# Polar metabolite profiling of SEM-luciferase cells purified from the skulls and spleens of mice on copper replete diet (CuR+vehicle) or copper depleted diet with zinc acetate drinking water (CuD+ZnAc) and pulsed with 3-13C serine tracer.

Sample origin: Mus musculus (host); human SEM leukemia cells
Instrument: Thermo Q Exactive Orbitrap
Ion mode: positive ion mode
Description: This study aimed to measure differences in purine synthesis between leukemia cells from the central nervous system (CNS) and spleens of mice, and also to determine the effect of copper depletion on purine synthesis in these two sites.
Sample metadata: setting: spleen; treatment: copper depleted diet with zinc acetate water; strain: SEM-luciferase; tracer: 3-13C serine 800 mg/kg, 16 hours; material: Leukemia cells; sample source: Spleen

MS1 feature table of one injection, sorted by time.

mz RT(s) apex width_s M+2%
202.118 325 1.0e5 16 -
85.028 325 9.7e4 12 -
132.065 325 8.7e4 56 -
131.155 325 8.5e4 12 -
493.284 325 8.4e4 14 -
355.323 325 8.2e4 8 -
343.279 325 7.9e4 17 -
766.501 325 7.8e4 6 -
224.125 325 7.7e4 23 -
294.072 326 5.9e5 15 -
90.055 326 4.6e5 43 -
74.060 326 3.9e5 38 -
293.088 326 1.9e5 15 -
120.061 326 1.8e5 27 -
159.076 326 1.8e5 24 -
103.051 326 1.3e5 20 -
121.062 326 1.1e5 39 -
135.101 326 1.0e5 67 -
245.071 326 1.0e5 10 -
442.012 326 9.5e4 6 -
527.402 326 8.9e4 47 -
258.162 326 8.1e4 21 -
119.081 327 5.1e5 38 -
148.096 327 2.9e5 25 -
116.143 327 1.2e5 120 -
782.480 327 1.2e5 23 -
502.213 327 8.6e4 10 -
244.148 327 8.2e4 17 -
84.063 327 7.9e4 13 -
310.299 327 7.3e4 15 -
384.291 327 7.0e4 14 -
349.071 328 4.4e5 14 -
383.074 328 3.2e5 12 -
273.064 328 8.9e4 12 -
120.071 328 7.9e4 8 -
359.092 328 7.8e4 8 -
184.132 328 7.4e4 9 -
197.055 328 7.1e4 12 -
275.080 329 5.6e5 13 -
240.046 329 2.7e5 17 -
210.059 329 2.5e5 27 -
409.055 329 1.3e5 8 -
227.063 329 9.4e4 10 -
219.094 329 8.2e4 16 -
187.180 329 7.2e4 31 -
276.062 330 4.9e5 15 -
146.044 330 1.8e5 28 -
150.127 330 8.5e4 22 -
172.060 330 8.0e4 15 -
348.040 332 1.7e5 16 -
211.178 333 1.2e5 46 -
228.119 333 8.5e4 29 -
172.115 333 8.4e4 13 -
214.088 333 6.5e4 16 -
179.125 334 2.6e5 60 -
170.080 334 9.8e4 19 -
248.143 334 9.3e4 17 -
98.096 334 8.6e4 29 -
282.123 334 8.6e4 19 -
600.433 334 7.8e4 13 -
309.215 334 7.4e4 7 -
240.191 334 7.0e4 16 -
275.066 335 9.2e4 23 -
130.086 336 3.2e5 21 -
410.918 336 6.6e4 15 -
300.205 336 6.3e4 6 -
222.109 336 6.2e4 23 -
235.908 336 5.9e4 8 -
162.075 337 8.7e4 6 -
181.060 337 6.1e4 9 -
182.190 339 5.3e5 46 -
176.127 339 9.2e4 23 -
370.149 339 6.8e4 7 -
354.027 340 5.7e5 6 -
165.086 340 3.7e5 9 -
293.088 340 1.7e5 10 -
227.063 340 1.5e5 10 -
365.064 340 1.2e5 7 -
369.035 340 1.1e5 10 -
135.080 340 9.7e4 30 -
114.066 340 6.5e4 15 -
846.413 341 9.8e4 37 -
388.029 342 1.6e5 10 -
216.084 342 8.1e4 15 -
185.164 343 3.1e5 20 -
134.117 343 2.4e5 19 -
477.921 343 1.0e5 9 -
467.882 343 9.2e4 12 -
271.087 343 7.7e4 12 -
136.112 343 7.1e4 7 -
319.050 343 5.8e4 6 -
256.257 343 5.6e4 13 -
493.283 344 8.8e4 28 -
468.875 344 8.2e4 14 -
184.073 344 7.7e4 29 -
146.117 346 2.9e5 12 -
846.876 346 9.9e4 22 -
269.099 346 7.9e4 20 -
224.125 346 7.0e4 15 -
766.500 346 7.0e4 13 -
